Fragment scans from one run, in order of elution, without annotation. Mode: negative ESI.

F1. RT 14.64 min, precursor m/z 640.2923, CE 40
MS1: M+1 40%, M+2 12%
99.926	6
116.929	100

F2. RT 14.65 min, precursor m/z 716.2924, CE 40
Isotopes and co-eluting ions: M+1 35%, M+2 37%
78.959	7
84.976	5
89.925	8
90.933	100
102.933	39
130.940	17
146.924	44
192.927	5
234.890	5
267.324	4
389.370	5
539.363	5
588.051	6

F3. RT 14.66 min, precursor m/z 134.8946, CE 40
99.926	6
134.895	100

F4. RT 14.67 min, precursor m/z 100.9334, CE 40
83.931	1
100.933	100

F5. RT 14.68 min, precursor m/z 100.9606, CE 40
83.930	4
100.961	100

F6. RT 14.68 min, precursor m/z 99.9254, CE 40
83.930	1
97.931	6
99.926	100

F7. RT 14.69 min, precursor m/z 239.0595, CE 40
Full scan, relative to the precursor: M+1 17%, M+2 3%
74.990	17
91.022	18
93.001	15
149.010	6
206.997	4
223.029	100

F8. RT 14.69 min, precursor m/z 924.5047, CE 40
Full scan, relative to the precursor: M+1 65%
99.926	5
116.929	100

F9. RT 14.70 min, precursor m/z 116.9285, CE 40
99.926	35
100.926	1
116.929	100

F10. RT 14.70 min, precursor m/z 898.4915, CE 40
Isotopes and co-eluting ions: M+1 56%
99.926	6
116.929	100

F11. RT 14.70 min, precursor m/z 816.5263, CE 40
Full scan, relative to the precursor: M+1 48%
78.959	59
208.781	15
255.234	100
279.234	95
303.231	73
586.155	17
766.539	62

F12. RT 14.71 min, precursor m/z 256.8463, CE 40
99.926	8
116.929	100

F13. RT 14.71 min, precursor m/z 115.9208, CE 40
97.931	8
99.926	100

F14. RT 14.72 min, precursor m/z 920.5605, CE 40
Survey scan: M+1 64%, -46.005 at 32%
112.986	100
194.938	23
197.067	25
412.416	25
845.919	32

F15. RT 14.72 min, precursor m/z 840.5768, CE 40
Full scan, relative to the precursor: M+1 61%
67.962	59
78.959	69
122.090	73
193.100	62
269.248	79
639.353	97
726.870	70
745.554	73
780.576	100

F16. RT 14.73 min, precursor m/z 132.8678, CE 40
65.014	1
65.931	1
67.030	1
91.030	1
97.931	1
132.868	100

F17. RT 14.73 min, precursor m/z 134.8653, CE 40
99.926	23
134.866	100

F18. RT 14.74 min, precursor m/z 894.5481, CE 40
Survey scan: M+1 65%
62.079	6
112.985	100
168.199	7
495.433	7
605.796	6

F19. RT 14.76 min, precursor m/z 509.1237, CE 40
99.926	100
100.933	28
177.903	28
213.139	28
283.265	53
470.767	28
509.124	50

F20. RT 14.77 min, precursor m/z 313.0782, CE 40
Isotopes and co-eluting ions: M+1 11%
74.990	42
91.022	100
92.087	6
93.001	24
195.933	6

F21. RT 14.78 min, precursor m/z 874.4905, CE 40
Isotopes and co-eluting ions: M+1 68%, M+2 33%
99.926	8
116.929	100

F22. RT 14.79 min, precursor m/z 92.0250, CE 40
65.014	100
92.025	39

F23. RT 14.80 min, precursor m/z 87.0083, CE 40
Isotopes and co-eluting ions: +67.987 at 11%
56.003	17
56.629	16
56.783	14
65.704	14
77.812	13
87.008	100

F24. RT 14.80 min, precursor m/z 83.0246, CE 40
68.001	1
83.025	100

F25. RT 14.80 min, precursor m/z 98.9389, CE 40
78.959	3
98.939	100

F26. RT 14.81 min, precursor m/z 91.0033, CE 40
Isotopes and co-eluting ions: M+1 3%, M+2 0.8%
53.750	45
53.933	45
54.205	39
65.014	100
66.790	42

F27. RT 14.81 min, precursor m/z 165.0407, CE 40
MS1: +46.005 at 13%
74.990	10
91.022	9
93.001	12
149.010	100
165.041	12

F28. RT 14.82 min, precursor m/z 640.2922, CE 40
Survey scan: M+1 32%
116.929	100

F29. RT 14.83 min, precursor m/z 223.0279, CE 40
50.966	16
53.068	17
74.990	18
99.926	56
123.902	26
125.900	19
130.164	19
149.010	24
214.113	18
223.029	100

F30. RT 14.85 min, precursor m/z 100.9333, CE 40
83.930	1
100.933	100

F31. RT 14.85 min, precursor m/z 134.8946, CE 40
99.926	7
134.895	100

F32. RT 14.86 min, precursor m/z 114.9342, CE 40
68.995	1
97.931	34
114.934	100

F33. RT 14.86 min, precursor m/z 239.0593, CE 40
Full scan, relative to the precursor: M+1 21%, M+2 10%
74.990	16
91.022	13
93.001	5
149.010	3
206.998	4
223.029	100

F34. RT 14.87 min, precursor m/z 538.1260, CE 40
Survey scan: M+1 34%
82.938	19
91.917	18
92.080	47
99.925	100
118.924	24
121.927	19

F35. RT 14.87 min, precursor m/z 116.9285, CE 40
99.926	36
100.926	1
116.929	100

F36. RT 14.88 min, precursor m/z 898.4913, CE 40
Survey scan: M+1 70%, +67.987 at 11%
99.926	6
116.929	100

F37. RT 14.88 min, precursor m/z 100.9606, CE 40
83.931	7
100.961	100

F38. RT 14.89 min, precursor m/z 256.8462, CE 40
92.088	3
99.926	8
116.929	100

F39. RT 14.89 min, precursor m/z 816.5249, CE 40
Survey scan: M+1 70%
73.002	12
78.959	19
92.088	34
127.109	13
178.915	15
224.071	14
255.233	79
279.234	100
303.232	31
381.220	15
430.091	14
766.540	47

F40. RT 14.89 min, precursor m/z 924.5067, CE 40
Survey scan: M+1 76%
99.926	7
116.929	100

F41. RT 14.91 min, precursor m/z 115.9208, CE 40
97.931	8
99.926	100

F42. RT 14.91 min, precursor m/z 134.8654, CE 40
99.926	27
134.866	100

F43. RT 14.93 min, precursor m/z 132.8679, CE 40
58.900	1
65.014	1
73.914	1
87.897	1
91.030	1
97.931	1
132.868	100

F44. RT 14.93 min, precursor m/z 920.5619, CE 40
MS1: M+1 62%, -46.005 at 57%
98.987	18
112.986	100
214.952	20
266.119	22
526.300	22
605.946	23
796.847	23
824.690	25
855.298	23

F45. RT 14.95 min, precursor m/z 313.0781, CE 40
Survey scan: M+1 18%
74.990	40
91.022	100
93.001	44
264.725	5
276.805	5

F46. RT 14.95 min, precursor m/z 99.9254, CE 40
91.968	1
97.931	7
99.926	100

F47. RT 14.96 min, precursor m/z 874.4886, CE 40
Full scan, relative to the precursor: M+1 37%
99.926	4
116.929	100

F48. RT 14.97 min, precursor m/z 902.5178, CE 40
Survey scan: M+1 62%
70.060	3
99.926	5
116.929	100
117.929	7
357.971	3
364.165	3
398.052	3
669.554	4
751.542	4

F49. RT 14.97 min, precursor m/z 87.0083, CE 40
50.068	23
55.251	22
60.699	22
85.352	22
85.362	21
87.009	100

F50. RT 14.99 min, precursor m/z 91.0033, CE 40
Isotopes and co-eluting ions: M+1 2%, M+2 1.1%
62.892	25
65.014	100
86.874	26

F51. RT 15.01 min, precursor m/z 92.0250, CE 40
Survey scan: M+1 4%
65.014	100
92.025	35

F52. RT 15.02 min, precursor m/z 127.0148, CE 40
69.419	100
97.930	97
111.520	91

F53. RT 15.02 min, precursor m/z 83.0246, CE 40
66.959	2
68.001	1
83.025	100

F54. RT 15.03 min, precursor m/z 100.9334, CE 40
83.930	2
100.933	100

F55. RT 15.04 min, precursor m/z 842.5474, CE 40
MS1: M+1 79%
115.920	89
185.982	97
408.395	79
505.004	97
658.485	100

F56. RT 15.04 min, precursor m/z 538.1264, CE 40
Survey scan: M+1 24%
64.947	20
82.091	24
99.926	100
118.924	32
130.002	23
130.011	22
294.913	26
312.176	23

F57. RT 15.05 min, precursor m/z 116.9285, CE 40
99.926	32
100.926	1
116.929	100

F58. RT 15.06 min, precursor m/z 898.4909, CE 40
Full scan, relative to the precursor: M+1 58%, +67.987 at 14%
99.926	6
116.929	100

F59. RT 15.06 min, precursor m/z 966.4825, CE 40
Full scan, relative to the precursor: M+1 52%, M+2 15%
92.087	5
99.926	6
116.929	100
176.986	4
184.917	3
186.118	3
287.849	4
509.741	4

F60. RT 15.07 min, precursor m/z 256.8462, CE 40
99.925	8
116.929	100

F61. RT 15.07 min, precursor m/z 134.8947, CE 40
99.926	7
134.895	100

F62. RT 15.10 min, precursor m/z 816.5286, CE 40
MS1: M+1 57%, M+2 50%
76.039	16
78.959	71
102.989	19
211.769	20
234.131	21
255.233	100
279.234	78
303.233	38
446.855	21
730.248	19
766.538	44
783.346	24

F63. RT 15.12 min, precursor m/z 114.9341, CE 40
68.995	1
97.931	33
114.934	100

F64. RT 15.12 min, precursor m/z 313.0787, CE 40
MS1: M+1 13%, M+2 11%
74.990	35
77.043	5
91.022	100
93.001	35

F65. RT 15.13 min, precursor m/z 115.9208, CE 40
97.931	7
99.926	100

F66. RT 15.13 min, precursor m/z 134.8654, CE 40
99.926	26
134.866	100

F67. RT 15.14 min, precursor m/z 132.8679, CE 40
65.014	1
67.030	1
91.030	1
92.080	1
97.921	1
97.931	1
115.921	1
132.868	100

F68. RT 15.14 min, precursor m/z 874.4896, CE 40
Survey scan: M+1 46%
92.088	3
99.926	4
116.929	100

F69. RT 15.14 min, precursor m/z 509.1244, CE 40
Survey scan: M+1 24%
56.024	52
99.925	100
107.951	58
170.906	46
177.902	58
177.940	54
509.126	57

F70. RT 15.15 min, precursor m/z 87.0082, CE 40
87.008	100

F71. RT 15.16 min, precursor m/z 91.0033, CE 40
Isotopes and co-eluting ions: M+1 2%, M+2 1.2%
65.014	100
82.976	17
83.017	15

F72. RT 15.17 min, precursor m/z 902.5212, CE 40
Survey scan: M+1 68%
99.926	5
116.928	100
117.928	4
118.926	4
124.125	3
658.551	4
734.894	5

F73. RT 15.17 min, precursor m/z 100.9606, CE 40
83.930	5
100.961	100

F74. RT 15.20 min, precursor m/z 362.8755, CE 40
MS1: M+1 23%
76.039	45
99.926	100
137.922	51
149.178	38
165.093	44

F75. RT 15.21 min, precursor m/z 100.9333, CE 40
83.930	1
100.933	100

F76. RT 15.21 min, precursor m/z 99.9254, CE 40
83.930	1
97.931	7
99.926	100

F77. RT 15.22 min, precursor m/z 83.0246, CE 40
63.010	1
66.959	1
68.001	1
83.025	100

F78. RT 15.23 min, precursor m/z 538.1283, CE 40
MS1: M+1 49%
99.926	100
112.916	19
117.044	17
118.924	22
144.143	19
337.696	21
432.442	21
446.507	23

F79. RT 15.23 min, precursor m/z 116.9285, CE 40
99.926	34
100.926	1
116.929	100

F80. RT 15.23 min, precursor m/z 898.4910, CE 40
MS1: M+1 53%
99.926	8
116.929	100

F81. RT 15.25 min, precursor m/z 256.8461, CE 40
99.926	10
116.929	100

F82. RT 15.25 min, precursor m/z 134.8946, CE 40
99.926	7
134.895	100

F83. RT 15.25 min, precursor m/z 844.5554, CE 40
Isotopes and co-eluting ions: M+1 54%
78.958	75
131.852	40
234.909	41
283.263	100
303.232	56
306.106	49
348.359	45
349.776	49

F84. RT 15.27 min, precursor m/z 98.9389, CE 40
97.931	58
98.907	9
98.939	100
99.020	5

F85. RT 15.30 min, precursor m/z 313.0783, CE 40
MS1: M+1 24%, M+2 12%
70.041	4
74.990	30
91.022	100
93.001	36
104.132	4
252.798	5

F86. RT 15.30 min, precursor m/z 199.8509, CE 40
99.926	58
162.840	10
164.836	12
199.852	100

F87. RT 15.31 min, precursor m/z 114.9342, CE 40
97.931	32
114.934	100

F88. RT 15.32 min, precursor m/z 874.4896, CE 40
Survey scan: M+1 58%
92.088	9
99.926	3
116.929	100

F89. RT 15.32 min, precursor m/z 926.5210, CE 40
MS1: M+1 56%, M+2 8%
99.926	9
116.929	100
117.929	6

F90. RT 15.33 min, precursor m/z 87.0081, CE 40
59.747	21
66.223	22
87.008	100

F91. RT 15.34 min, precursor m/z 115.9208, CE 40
97.931	8
99.926	100

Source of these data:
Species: Canis lupus familiaris
Instrument: Thermo Q Exactive Orbitrap
Preparation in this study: Serum (100 µL) precipitated with 8:1:1 acetonitrile:methanol:acetone, dried, reconstituted in 0.1% formic acid; reversed-phase C18-PFP UHPLC, Q Exactive Orbitrap, positive and negative ESI separate injections.
Material: serum
Sample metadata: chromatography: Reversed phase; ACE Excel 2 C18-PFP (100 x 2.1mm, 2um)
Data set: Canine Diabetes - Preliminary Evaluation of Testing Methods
